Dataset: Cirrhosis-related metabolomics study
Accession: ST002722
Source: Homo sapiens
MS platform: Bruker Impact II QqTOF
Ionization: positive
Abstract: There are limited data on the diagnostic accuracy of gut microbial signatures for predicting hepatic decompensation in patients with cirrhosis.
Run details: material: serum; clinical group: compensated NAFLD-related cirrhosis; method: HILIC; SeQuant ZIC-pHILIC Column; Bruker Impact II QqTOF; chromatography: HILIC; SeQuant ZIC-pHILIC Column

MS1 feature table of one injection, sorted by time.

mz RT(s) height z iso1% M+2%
109.080 56 5.1e2 - - -
229.206 57 4.5e2 - - -
420.340 58 6.4e2 - - -
348.317 58 6.0e2 - - -
297.287 58 5.9e2 - - -
251.193 58 5.2e2 - - -
391.292 58 5.0e2 - - -
210.093 58 7.7e2 - - -
119.092 58 6.0e2 - - -
163.139 59 6.6e2 - - -
345.213 61 7.6e2 - - -
296.124 61 5.6e2 - - -
109.106 61 4.9e2 - - -
628.384 62 7.4e2 - - -
239.155 62 7.1e2 - - -
126.060 62 5.3e2 - - -
102.132 62 5.0e2 - - -
117.096 64 6.5e2 - - -
113.064 64 6.3e2 - - -
115.091 64 5.3e2 - - -
73.069 66 6.7e2 - - -
133.109 66 4.5e2 - - -
199.174 66 5.4e2 - - -
347.204 67 8.5e2 - - -
141.118 67 6.0e2 - - -
89.064 67 4.7e2 - - -
141.096 69 5.1e2 - - -
283.270 69 4.7e2 - - -
725.287 70 2.3e3 - - -
588.369 70 9.8e2 - - -
564.353 72 1.0e3 - - -
592.383 72 8.8e2 - - -
621.405 72 5.4e2 - - -
435.013 74 1.2e3 - - -
950.601 74 9.3e2 - - -
508.325 74 5.3e2 - - -
370.362 75 1.7e3 - - -
664.466 75 7.9e2 - - -
358.248 78 7.7e2 - - -
316.202 80 1.2e3 - - -
271.212 82 2.2e3 - - -
756.385 82 1.2e3 - - -
754.375 82 9.1e2 - - -
288.239 82 2.0e3 - - -
556.370 82 5.3e2 - - -
249.096 85 1.9e3 - - -
388.260 85 7.1e2 - - -
405.285 85 4.9e2 - - -
419.264 88 2.3e3 - - -
460.289 88 2.2e3 - - -
484.288 88 1.2e3 - - -
155.015 88 9.3e2 - - -
830.539 91 1.8e3 - - -
422.311 91 1.2e3 - - -
417.247 91 1.1e3 - - -
453.281 91 8.6e2 - - -
382.244 94 1.3e3 - - -
820.357 97 1.6e3 1 41 -
246.211 97 5.2e2 - - -
102.132 100 4.5e2 - - -
940.728 100 2.1e3 2 89 -
838.708 100 1.3e3 - - -
111.060 100 4.3e2 - - -
616.138 103 1.6e3 - - -
736.688 103 1.1e3 - - -
735.688 103 1.0e3 2 69 -
346.082 103 7.0e2 - - -
722.515 109 2.2e3 - - -
732.526 115 2.5e3 - - -
578.087 115 2.1e3 - - -
641.125 118 2.4e3 3 141 -
592.764 118 2.2e3 - - -
558.740 118 2.2e3 - - -
723.849 121 2.1e3 - - -
816.069 124 2.4e3 2 154 -
758.206 127 2.4e3 3 160 -
797.229 127 2.3e3 3 125 -
807.236 130 2.4e3 - - -
811.901 130 2.4e3 - - -
801.897 130 2.2e3 - - -
777.056 133 2.1e3 - - -
275.192 136 2.5e3 - - -
343.235 136 2.3e3 - - -
672.479 139 2.4e3 - - -
689.991 139 2.4e3 - - -
738.516 139 2.4e3 - - -
780.806 139 2.3e3 - - -
759.290 139 2.3e3 - - -
802.822 139 2.3e3 - - -
683.973 139 2.2e3 - - -
722.764 139 2.1e3 - - -
799.068 139 2.1e3 - - -
748.281 139 2.0e3 - - -
733.772 139 2.0e3 - - -
784.811 139 2.0e3 - - -
861.609 139 1.9e3 - - -
737.277 139 1.9e3 2 84 -
221.160 142 2.3e3 - - -
832.588 142 2.2e3 - - -
759.038 142 2.2e3 - - -
762.794 142 2.2e3 - - -
726.018 142 2.1e3 - - -
770.297 142 2.1e3 - - -
548.374 142 2.0e3 - - -
810.326 142 2.0e3 - - -
704.752 142 1.9e3 - - -
791.812 142 1.9e3 - - -
744.779 142 1.8e3 - - -
708.254 142 1.8e3 - - -
774.049 142 1.7e3 - - -
719.261 142 1.7e3 - - -
831.842 142 1.7e3 - - -
820.836 142 1.6e3 - - -
777.305 145 2.4e3 - - -
209.124 145 2.3e3 - - -
835.838 145 2.0e3 - - -
795.318 145 1.9e3 - - -
741.276 145 1.8e3 - - -
592.402 145 1.8e3 - - -
767.042 145 1.8e3 - - -
843.096 145 1.7e3 - - -
759.742 145 1.6e3 - - -
821.082 148 2.4e3 - - -
750.936 148 2.1e3 - - -
730.021 148 2.0e3 - - -
490.330 148 1.9e3 - - -
748.135 148 1.8e3 - - -
781.303 148 1.7e3 - - -
271.161 150 2.4e3 - - -
467.311 150 2.2e3 - - -
478.310 150 1.9e3 - - -
752.283 150 1.9e3 - - -
792.312 150 1.8e3 - - -
784.499 150 1.7e3 - - -
832.091 150 1.5e3 - - -
364.204 153 2.3e3 - - -
576.367 153 2.2e3 - - -
379.256 153 2.0e3 - - -
736.330 153 1.9e3 - - -
620.393 153 1.8e3 - - -
713.312 153 1.4e3 - - -
681.088 153 1.3e3 - - -
129.060 156 2.4e3 - - -
177.096 156 2.3e3 - - -
852.569 156 2.3e3 1 66 -
724.719 156 1.8e3 - - -
357.213 156 1.7e3 - - -
447.269 156 1.6e3 - - -
408.319 156 1.4e3 - - -
733.330 156 1.4e3 - - -
666.277 156 1.3e3 - - -
419.235 159 2.4e3 - - -
436.261 159 2.4e3 - - -
198.155 159 2.3e3 - - -
213.155 159 2.0e3 - - -
824.838 159 1.8e3 - - -
141.096 159 1.7e3 - - -
730.325 159 1.4e3 - - -
518.326 159 1.4e3 - - -
883.623 159 1.2e3 - - -
474.300 162 2.4e3 - - -
139.117 162 2.3e3 - - -
734.519 162 2.1e3 - - -
343.223 162 2.0e3 - - -
698.498 162 1.8e3 - - -
391.291 162 1.8e3 - - -
327.209 162 1.8e3 - - -
885.562 162 1.5e3 - - -
715.911 165 1.5e3 - - -
751.138 165 1.5e3 - - -
675.085 165 1.5e3 - - -
722.511 165 1.4e3 - - -
825.086 165 1.1e3 - - -
857.856 165 1.0e3 - - -
199.139 168 2.2e3 - - -
155.076 168 1.7e3 - - -
745.026 168 1.0e3 - - -
872.367 168 1.0e3 - - -
151.081 171 2.3e3 - - -
135.106 171 2.0e3 - - -
123.085 171 1.8e3 - - -
701.705 171 1.7e3 - - -
725.121 171 1.5e3 - - -
225.118 171 1.3e3 - - -
678.481 171 1.2e3 - - -
167.112 174 2.4e3 - - -
372.282 174 1.9e3 - - -
780.356 174 1.4e3 - - -
317.217 174 1.4e3 - - -
255.166 174 1.4e3 - - -
715.713 174 1.3e3 - - -
147.106 174 1.2e3 - - -
825.577 174 1.0e3 - - -
177.117 177 2.0e3 - - -
412.276 177 1.8e3 - - -
237.140 177 1.6e3 - - -
107.075 177 1.6e3 - - -
707.113 177 1.4e3 - - -
731.015 177 1.3e3 - - -
694.493 177 1.2e3 - - -
